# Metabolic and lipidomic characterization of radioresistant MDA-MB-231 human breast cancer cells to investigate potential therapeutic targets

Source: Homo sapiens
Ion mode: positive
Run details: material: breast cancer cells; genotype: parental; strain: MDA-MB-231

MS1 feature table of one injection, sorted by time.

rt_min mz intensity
1.93 832.9 3.2e4
1.93 817.7 2.8e4
1.93 774.7 2.6e4
1.93 833.2 2.2e4
1.93 616.8 2.0e4
1.93 1032.9 1.9e4
1.93 615.0 1.9e4
1.93 896.7 1.8e4
1.93 1054.0 1.7e4
1.93 1019.8 1.7e4
1.93 718.6 2.7e4
1.93 789.5 2.6e4
1.93 639.3 2.3e4
1.93 780.5 1.7e4
1.93 686.7 1.6e4
1.93 943.9 1.6e4
1.93 721.7 1.6e4
1.94 595.2 3.4e4
1.94 774.4 2.4e4
1.94 823.9 2.3e4
1.94 792.5 2.3e4
1.94 631.2 1.8e4
1.94 1044.1 1.7e4
1.94 733.5 3.5e4
1.94 734.1 2.1e4
1.94 1027.8 2.0e4
1.94 809.5 1.8e4
1.94 704.7 2.9e4
1.94 1036.4 2.3e4
1.94 1038.8 1.6e4
1.94 817.1 3.0e4
1.94 630.9 2.2e4
1.94 811.6 2.0e4
1.94 686.0 1.8e4
1.94 1035.9 1.6e4
1.94 706.5 2.9e4
1.94 759.8 2.5e4
1.94 1058.3 1.8e4
1.94 776.7 1.8e4
1.94 841.0 1.8e4
1.94 829.1 1.7e4
1.94 750.4 1.6e4
1.94 586.4 1.6e4
1.95 1044.4 1.8e4
1.95 746.7 3.1e4
1.95 607.0 2.4e4
1.95 1072.1 2.3e4
1.95 834.3 2.0e4
1.95 706.9 2.0e4
1.95 633.1 1.9e4
1.95 641.9 1.9e4
1.95 790.9 1.9e4
1.95 810.8 1.8e4
1.95 1054.6 1.7e4
1.95 774.0 1.7e4
1.95 1038.4 1.7e4
1.95 841.8 1.6e4
1.95 576.5 2.5e4
1.95 793.1 2.5e4
1.95 563.4 2.4e4
1.95 615.1 1.9e4
1.95 850.6 1.8e4
1.95 680.4 1.7e4
1.95 735.7 1.6e4
1.95 687.9 1.6e4
1.95 785.9 2.9e4
1.95 821.0 2.1e4
1.95 640.8 1.8e4
1.95 629.0 1.7e4
1.95 791.4 1.6e4
1.95 627.4 1.6e4
1.95 789.5 2.3e4
1.97 632.6 1.9e4
1.97 671.6 2.0e4
1.98 1009.7 3.4e4
1.98 1044.6 2.0e4
1.98 562.6 1.8e4
1.98 824.0 1.8e4
